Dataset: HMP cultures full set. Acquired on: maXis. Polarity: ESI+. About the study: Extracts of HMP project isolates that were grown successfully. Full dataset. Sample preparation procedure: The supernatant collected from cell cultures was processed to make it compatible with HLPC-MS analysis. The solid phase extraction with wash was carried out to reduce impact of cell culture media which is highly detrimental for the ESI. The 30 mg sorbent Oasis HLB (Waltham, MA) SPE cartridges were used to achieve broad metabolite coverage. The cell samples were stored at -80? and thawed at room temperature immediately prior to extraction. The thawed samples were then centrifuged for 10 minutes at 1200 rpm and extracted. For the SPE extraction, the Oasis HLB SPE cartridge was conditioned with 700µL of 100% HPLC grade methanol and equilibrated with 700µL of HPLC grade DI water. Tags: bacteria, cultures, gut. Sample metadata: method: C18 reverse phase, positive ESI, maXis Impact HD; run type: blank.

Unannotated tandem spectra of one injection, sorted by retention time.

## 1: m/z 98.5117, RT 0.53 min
5-30%	77.998	88.005	90.990	95.010	97.009
above 30% of base peak	87.004	96.009

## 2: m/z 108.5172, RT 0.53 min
below 5%	86.005	105.010
5-30%	77.001	77.999	96.010
above 30% of base peak	87.003

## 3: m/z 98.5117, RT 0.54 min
5-30%	77.001	84.946	86.007	88.951	95.010
above 30% of base peak	78.001	87.003	96.010

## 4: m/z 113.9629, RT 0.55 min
5-30%	100.948
above 30% of base peak	90.945	113.963

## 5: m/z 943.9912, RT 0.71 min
below 5%	460.912	648.852	656.925	760.247	790.565
5-30%	95.085	221.048	267.101	311.885	319.907	337.922	418.833	430.699	496.909	558.782	701.741	780.599	832.764	865.571
above 30% of base peak	943.993

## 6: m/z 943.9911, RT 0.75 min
below 5%	283.151	299.913	399.285	455.936	492.812	512.154	520.161	531.625	579.042	593.790	602.855	606.144	656.785	670.272	677.953	712.752	725.738	745.815	767.666	767.850	803.352	856.905
5-30%	125.080	167.070	241.078	406.015	498.480	574.754	622.937	642.615	672.791	761.913	789.986	793.646
above 30% of base peak	943.990

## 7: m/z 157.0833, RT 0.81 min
5-30%	96.986	97.993	98.070	98.974	114.991	115.012	116.976	125.055	126.954	127.034	134.986	135.944	137.969	139.966	154.996
above 30% of base peak	106.993	157.082

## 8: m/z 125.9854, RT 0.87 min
below 5%	85.003
5-30%	82.977	85.963	95.084	108.046	115.028
above 30% of base peak	84.960

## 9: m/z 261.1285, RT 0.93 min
below 5%	195.003
5-30%	106.991	123.081	160.943	160.991	167.023	196.993	200.972	203.002	214.002	222.041	233.000	235.911	236.943	237.066	241.958	250.026	254.955	259.111
above 30% of base peak	261.130

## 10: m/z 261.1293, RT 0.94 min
below 5%	206.067	224.055	236.947	240.002
5-30%	97.061	115.078	125.093	131.968	154.941	167.071	213.095	215.942	219.048	220.932	243.000
above 30% of base peak	261.130

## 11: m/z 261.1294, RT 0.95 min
below 5%	176.943	213.033	216.966	224.065
5-30%	76.072	86.097	123.034	137.018	139.074	158.913	165.985	169.089	186.920	194.089	201.123	213.001	217.010	219.113	219.940	237.908	250.956	254.943	258.870
above 30% of base peak	261.130

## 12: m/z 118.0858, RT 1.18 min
5-30%	78.976	96.514	103.521	113.960
above 30% of base peak	118.084

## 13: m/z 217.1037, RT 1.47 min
below 5%	170.027
5-30%	97.106	97.989	123.083	125.030	126.054	133.102	143.058	150.018	151.942	152.952	153.090	155.071	155.106	163.995	170.095	174.943	175.041	177.014	183.013	183.096	187.930	191.031	194.986	212.946
above 30% of base peak	217.103

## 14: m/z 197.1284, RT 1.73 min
below 5%	106.991	155.966
5-30%	86.054	98.060	103.946	111.080	116.976	128.013	128.082	128.973	136.955	138.941	152.950	154.072	154.087	155.082	167.937	169.134	174.975	176.011	180.104	192.979	195.000
above 30% of base peak	197.130

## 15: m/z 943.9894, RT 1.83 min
below 5%	373.381	386.993	492.855	566.966	613.065	640.826	727.813	902.010	941.492
5-30%	115.030	310.907	342.022	436.931	445.801	499.676	532.358	534.671	548.865	592.707	614.869	615.934	640.266	682.728	684.262	692.911	725.732	748.625	776.506	781.524	792.923	828.630
above 30% of base peak	943.999

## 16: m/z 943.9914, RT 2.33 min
below 5%	211.133	308.771	424.811	455.449	481.488	555.770	580.981	592.128	677.014	718.917	775.915	803.591	824.976
5-30%	168.040	219.980	241.102	267.104	290.980	299.141	312.793	503.765	504.967	536.971	545.814	550.766	597.329	630.269	676.859	680.322	712.513	770.376	778.902	799.044	908.478	925.145
above 30% of base peak	943.997

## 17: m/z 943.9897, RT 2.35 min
below 5%	136.062	216.898	294.027	426.761	502.290	521.074	542.769	702.879	712.809	774.032	783.268	801.565	882.364
5-30%	209.077	298.035	340.989	361.981	402.923	423.781	436.460	440.870	454.865	563.889	573.763	575.910	616.871	623.363	660.610	668.076	688.642	701.125	821.893	822.638	867.286	878.764
above 30% of base peak	943.995

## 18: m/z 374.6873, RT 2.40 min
5-30%	84.042	84.078	102.056	110.071	120.079	122.084	129.101	168.086	175.994	186.082	188.066	195.077	209.086	211.009	215.086	217.131	218.138	226.155	235.107	244.117	245.139	245.166	251.005	261.090	262.099	276.064	285.101	310.674	314.879	342.181	359.143	367.175
above 30% of base peak	167.081	185.092	233.095	244.165

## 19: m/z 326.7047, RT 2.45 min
5-30%	86.097	87.097	88.103	115.090	119.078	120.067	125.068	129.104	130.045	131.056	134.091	137.058	147.078	150.091	167.063	169.129	185.164	191.148	192.022	197.132	211.150	213.170	219.055	227.116	231.929	235.123	237.111	249.041	269.125	302.911	310.210	321.186	323.042	325.154
above 30% of base peak	244.129	245.124

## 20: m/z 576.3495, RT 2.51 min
5-30%	87.097	96.035	156.011	167.039	178.133	180.021	183.131	183.151	184.150	199.100	202.996	222.948	223.159	229.151	254.112	287.019	295.122	316.929	322.961	331.192	340.980	348.906	372.050	391.050	422.032	433.934	439.286	455.150	518.265	530.884
above 30% of base peak	110.070	211.143	251.151	326.208	461.289	576.342

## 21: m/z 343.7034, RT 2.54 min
5-30%	99.087	100.010	105.031	112.096	120.068	127.089	129.121	140.070	142.096	147.061	156.086	157.107	169.084	179.097	180.110	186.122	190.100	194.982	209.044	214.129	223.158	227.116	251.142	253.948	260.959	263.004	286.906	288.959	289.009	296.144	298.126	309.209	310.893	320.075	342.169
above 30% of base peak	229.156

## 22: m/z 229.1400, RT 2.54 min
below 5%	151.087	168.960	182.095
5-30%	117.956	123.079	125.070	135.968	139.114	153.092	173.126	181.995	188.980	197.041	204.945	204.976	217.009
above 30% of base peak	181.093	229.142

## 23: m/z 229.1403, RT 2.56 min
5-30%	103.052	114.091	118.075	126.071	136.951	142.084	149.010	159.015	163.939	181.095	186.946	187.003	191.981	213.002
above 30% of base peak	229.140

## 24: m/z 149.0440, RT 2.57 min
5-30%	75.025	80.993	93.050	120.038	122.023	131.930	132.002	133.016
above 30% of base peak	135.029	149.048

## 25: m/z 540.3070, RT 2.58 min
5-30%	86.095	126.054	183.112	183.148	186.127	193.129	201.135	211.133	216.137	220.053	225.089	228.134	279.144	308.207	310.675	316.178	317.200	355.212	383.224	385.837	391.248	392.864	404.753	409.236	417.745	442.481	450.987	451.488	498.491	499.000	507.491	508.006	508.500	537.300
above 30% of base peak	200.140	215.137

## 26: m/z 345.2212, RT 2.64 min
below 5%	131.001
5-30%	86.092	108.083	111.073	116.071	151.114	155.074	155.092	177.220	178.132	183.149	194.997	208.864	211.135	217.137	224.101	224.159	230.165	231.144	239.017	242.065	244.127	252.152	279.143	280.969	289.177	290.109	296.231	318.071	321.045	322.059	336.221
above 30% of base peak	110.071	223.154	229.155	251.151

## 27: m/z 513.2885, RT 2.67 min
below 5%	139.008	156.958	201.123	208.032	225.165	228.143	274.998	319.184	320.987	341.088	342.183	343.179	358.207	389.908	488.845
5-30%	86.095	120.079	126.055	153.983	171.114	171.148	173.128	195.113	195.997	199.141	200.142	217.133	227.100	246.108	283.144	292.171	409.268	445.185	455.266	486.272
above 30% of base peak	245.113

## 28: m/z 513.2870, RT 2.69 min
below 5%	84.045	86.095	121.084	126.055	172.156	195.115	233.167	318.181	356.147	427.269
5-30%	120.081	171.151	199.143	209.089	217.133	227.103	246.118	342.183	343.184	455.260	472.289
above 30% of base peak	245.114

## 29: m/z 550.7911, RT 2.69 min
5-30%	120.078	126.049	137.082	155.080	164.942	167.058	171.161	192.064	193.130	197.131	217.131	218.131	224.137	229.147	232.113	235.142	236.147	239.116	264.147	292.926	295.194	302.154	305.110	321.933	337.199	337.226	337.252	346.061	365.215	416.748	436.879	497.222	523.049	531.493
above 30% of base peak	136.076	230.112

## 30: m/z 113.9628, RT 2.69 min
5-30%	100.942	113.963
above 30% of base peak	90.947
